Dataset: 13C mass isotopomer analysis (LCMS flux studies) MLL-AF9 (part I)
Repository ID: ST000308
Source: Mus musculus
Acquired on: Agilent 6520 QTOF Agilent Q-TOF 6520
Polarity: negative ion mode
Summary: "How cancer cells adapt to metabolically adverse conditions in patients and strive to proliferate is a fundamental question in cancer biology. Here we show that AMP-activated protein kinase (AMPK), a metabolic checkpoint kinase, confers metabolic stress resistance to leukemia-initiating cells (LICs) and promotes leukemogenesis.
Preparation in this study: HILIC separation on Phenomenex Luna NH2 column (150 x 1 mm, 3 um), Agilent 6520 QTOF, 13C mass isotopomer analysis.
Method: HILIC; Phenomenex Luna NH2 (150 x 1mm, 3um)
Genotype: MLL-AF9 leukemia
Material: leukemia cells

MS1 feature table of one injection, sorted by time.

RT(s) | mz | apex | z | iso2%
390 | 395.093 | 1.4e3 | - | -
390 | 388.826 | 1.3e3 | - | -
391 | 321.074 | 2.0e3 | 1 | -
392 | 850.495 | 3.0e3 | - | -
392 | 128.034 | 1.9e3 | - | -
392 | 323.097 | 1.3e3 | - | -
392 | 889.571 | 1.2e3 | - | -
392 | 230.985 | 1.2e3 | - | -
393 | 852.499 | 2.3e3 | - | -
393 | 588.481 | 1.2e3 | - | -
394 | 304.054 | 1.9e3 | - | -
395 | 304.056 | 1.7e3 | - | -
396 | 796.539 | 3.6e3 | - | -
396 | 407.157 | 1.9e3 | - | -
398 | 821.554 | 2.6e3 | - | -
398 | 826.549 | 1.7e3 | - | -
398 | 838.544 | 1.6e3 | - | -
399 | 359.116 | 2.0e3 | - | -
399 | 671.620 | 1.5e3 | - | -
400 | 190.052 | 1.5e3 | - | -
401 | 305.047 | 4.4e3 | - | -
402 | 943.510 | 1.8e3 | - | -
402 | 764.534 | 1.6e3 | 1 | -
404 | 845.583 | 1.4e3 | - | -
404 | 866.468 | 1.3e3 | - | -
404 | 525.143 | 1.2e3 | - | -
405 | 820.632 | 3.4e3 | - | -
405 | 588.485 | 1.2e3 | - | -
406 | 845.592 | 1.3e3 | - | -
406 | 256.237 | 1.3e3 | - | -
407 | 727.994 | 2.4e3 | - | -
407 | 705.990 | 2.2e3 | - | -
407 | 289.058 | 1.9e3 | - | -
407 | 176.044 | 1.3e3 | - | -
408 | 599.232 | 3.5e3 | - | -
408 | 515.150 | 2.7e3 | - | -
408 | 389.304 | 1.5e3 | - | -
409 | 351.218 | 1.3e3 | - | -
410 | 207.068 | 4.4e3 | - | -
410 | 406.157 | 3.6e3 | - | -
410 | 769.535 | 1.9e3 | - | -
410 | 811.525 | 1.4e3 | - | -
411 | 249.030 | 4.2e3 | - | -
411 | 121.029 | 2.3e3 | - | -
411 | 669.606 | 1.3e3 | - | -
411 | 390.826 | 1.2e3 | - | -
411 | 177.031 | 1.2e3 | - | -
412 | 269.078 | 1.5e3 | - | -
412 | 388.826 | 1.2e3 | - | -
412 | 639.208 | 1.2e3 | - | -
413 | 208.067 | 1.4e3 | - | -
413 | 525.145 | 1.3e3 | - | -
414 | 820.629 | 4.0e3 | - | -
414 | 677.539 | 2.2e3 | - | -
414 | 197.082 | 1.3e3 | - | -
415 | 600.233 | 1.8e3 | - | -
415 | 208.065 | 1.4e3 | - | -
417 | 466.165 | 2.7e3 | - | -
417 | 800.527 | 1.6e3 | - | -
418 | 762.514 | 2.0e3 | - | -
418 | 389.309 | 1.5e3 | - | -
418 | 672.610 | 1.3e3 | - | -
419 | 177.025 | 3.1e3 | - | -
419 | 235.180 | 2.6e3 | - | -
419 | 728.546 | 1.5e3 | - | -
421 | 821.553 | 3.7e3 | - | -
421 | 289.060 | 1.8e3 | - | -
421 | 699.494 | 1.3e3 | - | -
422 | 843.589 | 3.8e3 | 1 | -
422 | 693.327 | 1.4e3 | - | -
422 | 850.626 | 1.2e3 | - | -
423 | 746.513 | 3.5e3 | - | -
423 | 822.596 | 2.0e3 | - | -
423 | 173.116 | 1.4e3 | - | -
423 | 401.048 | 1.3e3 | - | -
424 | 249.031 | 4.3e3 | - | -
424 | 173.119 | 1.3e3 | - | -
425 | 810.521 | 4.3e3 | - | -
426 | 241.119 | 3.9e3 | - | -
426 | 289.056 | 2.0e3 | - | -
427 | 678.450 | 1.3e3 | - | -
428 | 720.495 | 2.0e3 | - | -
429 | 187.106 | 1.5e3 | - | -
429 | 144.102 | 1.5e3 | - | -
429 | 227.199 | 1.4e3 | - | -
430 | 620.465 | 1.3e3 | - | -
431 | 852.531 | 1.4e3 | - | -
431 | 832.513 | 1.3e3 | - | -
432 | 727.530 | 2.0e3 | - | -
432 | 679.540 | 1.4e3 | - | -
433 | 316.115 | 4.8e3 | - | -
433 | 515.279 | 1.4e3 | - | -
433 | 831.284 | 1.3e3 | - | -
433 | 196.028 | 1.2e3 | - | -
434 | 406.157 | 2.8e3 | - | -
434 | 407.159 | 1.3e3 | - | -
434 | 769.544 | 1.3e3 | - | -
434 | 845.584 | 1.3e3 | - | -
435 | 294.069 | 4.6e3 | - | -
436 | 289.059 | 2.0e3 | - | -
436 | 215.032 | 1.2e3 | - | -
437 | 820.633 | 3.8e3 | - | -
437 | 806.510 | 3.5e3 | - | -
437 | 677.536 | 2.6e3 | - | -
437 | 739.531 | 1.9e3 | - | -
437 | 728.536 | 1.7e3 | 1 | -
437 | 221.092 | 1.5e3 | - | -
438 | 762.522 | 1.7e3 | - | -
438 | 678.548 | 1.4e3 | - | -
438 | 646.458 | 1.2e3 | - | -
439 | 345.094 | 2.1e3 | - | -
439 | 293.075 | 1.5e3 | - | -
440 | 407.156 | 1.3e3 | - | -
441 | 329.092 | 1.7e3 | - | -
441 | 580.080 | 1.5e3 | - | -
442 | 807.509 | 2.0e3 | - | -
442 | 751.551 | 1.7e3 | - | -
442 | 838.548 | 1.5e3 | - | -
442 | 523.107 | 1.2e3 | - | -
442 | 559.466 | 1.2e3 | - | -
443 | 749.534 | 4.8e3 | - | -
443 | 908.588 | 1.9e3 | - | -
443 | 560.467 | 1.3e3 | - | -
444 | 183.961 | 2.1e3 | - | -
444 | 822.606 | 2.1e3 | - | -
445 | 750.547 | 3.9e3 | - | -
445 | 280.982 | 1.3e3 | - | -
445 | 909.580 | 1.3e3 | - | -
445 | 580.084 | 1.3e3 | - | -
446 | 907.585 | 3.5e3 | - | -
446 | 286.976 | 3.1e3 | - | -
446 | 679.537 | 1.3e3 | - | -
447 | 782.511 | 2.3e3 | - | -
448 | 499.050 | 4.0e3 | 1 | -
448 | 891.597 | 3.5e3 | - | -
448 | 79.957 | 2.3e3 | - | -
448 | 815.557 | 1.7e3 | - | -
449 | 251.026 | 1.3e3 | - | -
450 | 521.033 | 2.4e3 | - | -
450 | 272.999 | 1.6e3 | - | -
450 | 830.585 | 1.4e3 | - | -
450 | 631.137 | 1.3e3 | - | -
451 | 677.462 | 3.5e3 | - | -
451 | 701.512 | 3.3e3 | - | -
451 | 892.596 | 1.9e3 | 1 | -
451 | 251.022 | 1.5e3 | - | -
451 | 577.492 | 1.3e3 | - | -
451 | 330.970 | 1.2e3 | - | -
452 | 841.574 | 2.6e3 | - | -
454 | 678.456 | 3.5e3 | 1 | -
454 | 267.072 | 1.9e3 | - | -
454 | 231.133 | 1.6e3 | - | -
454 | 703.524 | 1.5e3 | - | -
454 | 678.538 | 1.4e3 | - | -
455 | 675.484 | 4.0e3 | - | -
455 | 869.580 | 1.3e3 | - | -
456 | 187.107 | 3.0e3 | - | -
456 | 767.537 | 1.2e3 | - | -
457 | 777.562 | 3.6e3 | - | -
457 | 391.289 | 1.7e3 | 1 | -
457 | 132.012 | 1.6e3 | - | -
458 | 577.484 | 1.4e3 | - | -
458 | 845.576 | 1.2e3 | - | -
459 | 911.565 | 4.0e3 | 1 | 27
460 | 443.234 | 2.1e3 | - | -
460 | 227.103 | 1.3e3 | - | -
460 | 215.034 | 1.2e3 | - | -
461 | 599.500 | 3.8e3 | - | -
461 | 727.526 | 2.5e3 | - | -
461 | 466.171 | 1.4e3 | - | -
462 | 271.150 | 1.3e3 | - | -
463 | 465.151 | 2.9e3 | - | -
463 | 536.503 | 1.6e3 | 1 | -
463 | 580.077 | 1.3e3 | - | -
463 | 981.026 | 1.3e3 | - | -
464 | 642.588 | 1.4e3 | - | -
465 | 726.524 | 4.5e3 | - | -
465 | 718.459 | 1.7e3 | - | -
465 | 330.082 | 1.3e3 | - | -
466 | 600.499 | 2.2e3 | - | -
466 | 762.524 | 1.6e3 | - | -
467 | 852.593 | 1.7e3 | - | -
467 | 850.638 | 1.5e3 | 1 | -
467 | 235.181 | 1.3e3 | - | -
468 | 826.593 | 4.1e3 | - | -
468 | 597.528 | 2.9e3 | - | -
469 | 723.508 | 2.1e3 | - | -
469 | 756.522 | 1.6e3 | - | -
470 | 808.523 | 3.3e3 | - | -
470 | 720.487 | 1.4e3 | - | -
471 | 320.125 | 2.8e3 | - | -
471 | 822.594 | 2.5e3 | - | -
471 | 827.596 | 2.5e3 | - | -
471 | 251.102 | 1.8e3 | - | -
471 | 767.546 | 1.6e3 | - | -
472 | 649.471 | 2.2e3 | - | -
472 | 621.440 | 1.3e3 | - | -
473 | 286.909 | 2.0e3 | - | -
473 | 719.465 | 1.7e3 | - | -
474 | 823.602 | 1.2e3 | - | -
